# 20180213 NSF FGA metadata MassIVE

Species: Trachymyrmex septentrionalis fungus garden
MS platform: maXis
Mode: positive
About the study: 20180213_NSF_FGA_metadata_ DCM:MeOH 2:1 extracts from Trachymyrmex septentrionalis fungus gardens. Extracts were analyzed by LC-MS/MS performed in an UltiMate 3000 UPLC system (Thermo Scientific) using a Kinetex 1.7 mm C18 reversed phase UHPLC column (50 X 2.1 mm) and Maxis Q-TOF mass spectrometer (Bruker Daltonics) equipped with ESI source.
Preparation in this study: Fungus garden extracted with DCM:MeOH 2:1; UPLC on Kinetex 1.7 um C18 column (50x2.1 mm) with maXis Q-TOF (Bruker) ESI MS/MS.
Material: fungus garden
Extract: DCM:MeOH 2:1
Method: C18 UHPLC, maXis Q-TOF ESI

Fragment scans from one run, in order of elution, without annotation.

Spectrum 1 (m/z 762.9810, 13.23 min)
| m/z | rel. int. |
|---|---|
| 721.9594 | 100 |
| 677.9674 | 99 |
| 695.9781 | 43 |
| 739.9749 | 42 |
| 722.9578 | 23 |
| 705.9921 | 20 |
| 723.9523 | 19 |
| 622.0191 | 18 |
| 657.9692 | 15 |
| 682.9267 | 15 |
| 540.0182 | 15 |
| 602.0320 | 15 |
| 365.8656 | 14 |
| 535.9378 | 14 |
| 678.9723 | 14 |
| 675.9702 | 13 |
| 511.9088 | 13 |
| 438.0004 | 13 |
| 372.9617 | 12 |
| 719.9628 | 12 |
| 381.8377 | 11 |
| 648.9700 | 11 |

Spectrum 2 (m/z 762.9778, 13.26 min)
| m/z | rel. int. |
|---|---|
| 677.9670 | 100 |
| 721.9518 | 74 |
| 695.9744 | 57 |
| 602.0294 | 56 |
| 675.9644 | 28 |
| 739.9476 | 25 |
| 540.0071 | 21 |
| 603.0287 | 20 |
| 678.9632 | 16 |
| 722.9595 | 14 |
| 622.0286 | 14 |
| 696.9714 | 13 |
| 591.9175 | 12 |
| 643.9158 | 11 |
| 609.9494 | 11 |
| 373.9588 | 11 |
| 564.0521 | 11 |
| 477.9855 | 10 |
| 705.9937 | 10 |
| 457.9760 | 10 |
| 677.8748 | 9 |
| 457.7925 | 9 |

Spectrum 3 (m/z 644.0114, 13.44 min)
| m/z | rel. int. |
|---|---|
| 644.0068 | 100 |
| 603.0276 | 20 |
| 602.0261 | 19 |
| 297.9902 | 14 |
| 147.9948 | 13 |
| 475.9927 | 12 |
| 455.9861 | 11 |
| 542.0101 | 11 |
| 333.0224 | 10 |
| 584.6643 | 10 |
| 464.7436 | 8 |
| 617.9534 | 8 |
| 436.9651 | 8 |
| 393.9685 | 8 |
| 461.9889 | 8 |
| 620.9716 | 8 |
| 603.1487 | 5 |

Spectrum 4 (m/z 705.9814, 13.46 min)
| m/z | rel. int. |
|---|---|
| 705.9788 | 100 |
| 644.0041 | 38 |
| 645.0120 | 34 |
| 685.9728 | 20 |
| 602.0236 | 16 |
| 581.9865 | 16 |
| 476.9695 | 16 |
| 442.7939 | 14 |
| 686.9365 | 14 |
| 460.8535 | 13 |
| 603.0265 | 12 |
| 643.9492 | 10 |
| 643.6175 | 10 |
| 471.1831 | 9 |
| 551.9540 | 9 |
| 540.7137 | 9 |
| 623.0421 | 9 |
| 582.0354 | 7 |
| 622.5975 | 6 |

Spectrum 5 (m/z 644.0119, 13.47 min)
| m/z | rel. int. |
|---|---|
| 644.0092 | 100 |
| 125.9915 | 28 |
| 602.0192 | 26 |
| 186.9655 | 11 |
| 499.9500 | 10 |
| 641.0092 | 10 |
| 188.0093 | 9 |
| 412.9600 | 8 |
| 485.1083 | 8 |
| 637.9897 | 8 |
| 320.0189 | 7 |
| 339.8878 | 7 |
| 521.0122 | 7 |
| 412.0276 | 7 |
| 603.0083 | 7 |
| 541.9982 | 7 |
| 242.9147 | 6 |
| 582.2039 | 6 |
| 604.0276 | 6 |
| 448.8550 | 6 |
| 639.9662 | 5 |
| 582.0154 | 5 |

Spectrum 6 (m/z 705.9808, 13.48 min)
| m/z | rel. int. |
|---|---|
| 705.9803 | 100 |
| 644.0073 | 98 |
| 582.0130 | 27 |
| 602.0120 | 15 |
| 622.0297 | 12 |
| 686.9753 | 12 |
| 541.0105 | 11 |
| 685.9501 | 11 |
| 239.0889 | 11 |
| 644.0716 | 11 |
| 645.0103 | 11 |
| 518.0925 | 10 |
| 659.9874 | 9 |
| 617.9670 | 9 |
| 432.7531 | 8 |
| 562.0424 | 8 |
| 479.7698 | 8 |
| 640.9916 | 8 |
| 690.0024 | 8 |
| 677.9734 | 8 |
| 460.8323 | 8 |
| 522.4731 | 7 |

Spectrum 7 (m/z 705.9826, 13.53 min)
| m/z | rel. int. |
|---|---|
| 644.0130 | 100 |
| 602.0336 | 42 |
| 539.9728 | 13 |
| 518.0128 | 12 |
| 645.0175 | 12 |
| 622.0312 | 11 |
| 601.9952 | 11 |
| 698.4640 | 11 |
| 363.7950 | 10 |
| 604.0408 | 10 |
| 668.0301 | 10 |
| 472.0483 | 8 |
| 336.9155 | 8 |
| 412.0166 | 8 |
| 502.9254 | 7 |
| 553.6436 | 6 |
| 513.9545 | 5 |
| 649.5996 | 5 |
| 645.9644 | 5 |
| 646.0296 | 5 |
| 616.7995 | 4 |
| 603.0288 | 4 |

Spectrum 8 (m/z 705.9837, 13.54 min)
| m/z | rel. int. |
|---|---|
| 644.0079 | 100 |
| 705.9883 | 61 |
| 602.0205 | 49 |
| 645.0215 | 20 |
| 657.9811 | 16 |
| 617.6509 | 16 |
| 460.8750 | 14 |
| 582.0114 | 14 |
| 573.9618 | 11 |
| 621.9913 | 11 |
| 697.9986 | 9 |
| 356.7750 | 9 |
| 495.9054 | 9 |
| 207.9789 | 9 |
| 603.0191 | 8 |
| 455.9988 | 8 |
| 643.9341 | 8 |
| 589.4017 | 7 |
| 639.9713 | 7 |
| 622.0342 | 7 |
| 686.0196 | 6 |
| 622.2183 | 5 |

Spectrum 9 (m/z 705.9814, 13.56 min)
| m/z | rel. int. |
|---|---|
| 644.0137 | 100 |
| 705.9887 | 94 |
| 602.0291 | 30 |
| 644.9937 | 22 |
| 603.0263 | 18 |
| 619.9597 | 17 |
| 579.1122 | 13 |
| 623.0308 | 12 |
| 396.8427 | 11 |
| 518.0059 | 11 |
| 602.0837 | 11 |
| 644.9160 | 10 |
| 686.0010 | 10 |
| 685.9608 | 10 |
| 603.0681 | 10 |
| 541.0092 | 8 |
| 680.0588 | 8 |
| 354.7904 | 8 |
| 582.0097 | 8 |
| 622.0180 | 7 |
| 478.9741 | 7 |
| 620.9557 | 6 |

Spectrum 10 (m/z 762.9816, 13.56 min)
| m/z | rel. int. |
|---|---|
| 677.9611 | 100 |
| 721.9489 | 41 |
| 695.9594 | 36 |
| 622.0313 | 36 |
| 675.9834 | 21 |
| 739.9701 | 21 |
| 502.0004 | 20 |
| 316.0141 | 19 |
| 602.0375 | 19 |
| 722.9811 | 17 |
| 675.8185 | 14 |
| 629.8489 | 13 |
| 740.9482 | 13 |
| 511.9084 | 13 |
| 480.0159 | 13 |
| 582.0231 | 13 |
| 326.9573 | 13 |
| 679.9785 | 12 |
| 561.7994 | 12 |
| 696.9713 | 12 |
| 517.8517 | 12 |
| 466.8100 | 11 |

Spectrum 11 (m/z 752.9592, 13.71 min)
| m/z | rel. int. |
|---|---|
| 705.9731 | 100 |
| 711.9233 | 49 |
| 129.0506 | 41 |
| 622.0295 | 29 |
| 729.9401 | 19 |
| 539.9893 | 18 |
| 686.0123 | 16 |
| 583.0106 | 15 |
| 675.9337 | 15 |
| 427.8905 | 14 |
| 332.9438 | 14 |
| 601.9156 | 14 |
| 706.9718 | 14 |
| 567.9239 | 13 |
| 254.9746 | 13 |
| 707.9735 | 13 |
| 685.9579 | 12 |
| 686.9799 | 11 |
| 547.8190 | 11 |
| 613.9244 | 11 |
| 706.1153 | 11 |
| 689.9244 | 10 |

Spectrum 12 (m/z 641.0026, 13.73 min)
| m/z | rel. int. |
|---|---|
| 602.0292 | 100 |
| 581.9290 | 17 |
| 319.9931 | 12 |
| 298.9031 | 10 |
| 310.9627 | 9 |
| 306.0567 | 8 |
| 436.7136 | 8 |
| 571.3101 | 8 |
| 561.9960 | 7 |
| 540.0130 | 7 |
| 604.0450 | 7 |
| 512.8496 | 6 |
| 602.1165 | 6 |
| 422.8016 | 6 |
| 456.0007 | 6 |
| 351.9228 | 5 |
| 557.9460 | 5 |
| 615.0923 | 5 |
| 622.0271 | 5 |
| 619.9613 | 5 |
| 605.8665 | 3 |

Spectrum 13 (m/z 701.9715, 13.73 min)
| m/z | rel. int. |
|---|---|
| 644.0108 | 100 |
| 450.7385 | 14 |
| 622.0889 | 14 |
| 639.9984 | 14 |
| 426.7663 | 14 |
| 416.8463 | 12 |
| 470.7210 | 12 |
| 331.0417 | 12 |
| 685.9812 | 12 |
| 555.9569 | 11 |
| 449.1177 | 11 |
| 601.9474 | 9 |
| 602.0169 | 9 |
| 603.6565 | 9 |
| 645.0514 | 8 |
| 397.0477 | 7 |
| 593.9755 | 7 |
| 373.9576 | 7 |
| 582.0317 | 5 |

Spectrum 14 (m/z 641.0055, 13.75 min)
| m/z | rel. int. |
|---|---|
| 602.0353 | 100 |
| 640.9981 | 35 |
| 518.0108 | 32 |
| 495.6815 | 27 |
| 540.0303 | 23 |
| 448.7692 | 20 |
| 542.9519 | 20 |
| 637.9763 | 19 |
| 536.8624 | 17 |
| 256.9007 | 17 |
| 331.2105 | 17 |
| 396.9178 | 17 |
| 576.9565 | 17 |
| 527.8504 | 16 |
| 462.7911 | 16 |
| 391.9591 | 14 |
| 417.9713 | 14 |
| 540.0005 | 14 |
| 520.0022 | 14 |
| 605.3492 | 13 |
| 412.9731 | 13 |
| 563.9980 | 13 |

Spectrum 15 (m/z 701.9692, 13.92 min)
| m/z | rel. int. |
|---|---|
| 644.0068 | 100 |
| 602.0220 | 19 |
| 480.8785 | 13 |
| 292.9547 | 11 |
| 693.9702 | 10 |
| 645.0253 | 9 |
| 541.7767 | 9 |
| 659.9620 | 9 |
| 482.7259 | 8 |
| 336.8304 | 8 |
| 512.7115 | 8 |
| 520.0022 | 8 |
| 602.9365 | 7 |
| 394.7621 | 7 |
| 460.9115 | 5 |

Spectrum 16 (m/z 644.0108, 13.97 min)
| m/z | rel. int. |
|---|---|
| 644.0085 | 100 |
| 602.0156 | 45 |
| 373.9669 | 16 |
| 517.9963 | 14 |
| 211.9894 | 12 |
| 438.7773 | 11 |
| 603.0261 | 11 |
| 556.9689 | 10 |
| 459.6790 | 10 |
| 639.9845 | 10 |
| 519.9980 | 10 |
| 280.9389 | 10 |
| 268.9836 | 10 |
| 280.9802 | 9 |
| 582.0243 | 9 |
| 147.0173 | 8 |
| 501.9943 | 8 |
| 288.9243 | 7 |
| 393.9646 | 7 |
| 478.9724 | 7 |
| 527.0375 | 7 |
| 406.0283 | 6 |

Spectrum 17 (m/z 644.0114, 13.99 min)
| m/z | rel. int. |
|---|---|
| 644.0125 | 100 |
| 602.0167 | 48 |
| 582.0467 | 14 |
| 639.9956 | 14 |
| 603.0145 | 13 |
| 175.0083 | 10 |
| 392.8183 | 10 |
| 331.0114 | 9 |
| 582.0044 | 9 |
| 620.9716 | 8 |
| 602.8907 | 8 |
| 619.9510 | 8 |
| 501.9908 | 8 |
| 475.7003 | 8 |
| 369.9658 | 7 |
| 622.0502 | 7 |
| 640.9619 | 7 |
| 563.9741 | 6 |
| 320.9806 | 6 |
| 562.0752 | 5 |
| 561.9944 | 5 |
| 638.9821 | 5 |

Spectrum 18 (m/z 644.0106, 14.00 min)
| m/z | rel. int. |
|---|---|
| 644.0173 | 100 |
| 602.0247 | 58 |
| 517.9985 | 15 |
| 641.9733 | 14 |
| 330.8457 | 13 |
| 619.9792 | 12 |
| 562.0162 | 11 |
| 228.1190 | 10 |
| 519.9880 | 10 |
| 542.9994 | 10 |
| 603.0189 | 10 |
| 534.6418 | 10 |
| 582.0262 | 10 |
| 639.2734 | 10 |
| 640.9922 | 9 |
| 636.1259 | 8 |
| 271.9040 | 8 |
| 331.9561 | 8 |
| 632.1400 | 8 |
| 384.8578 | 8 |
| 514.8147 | 7 |
| 455.9892 | 7 |
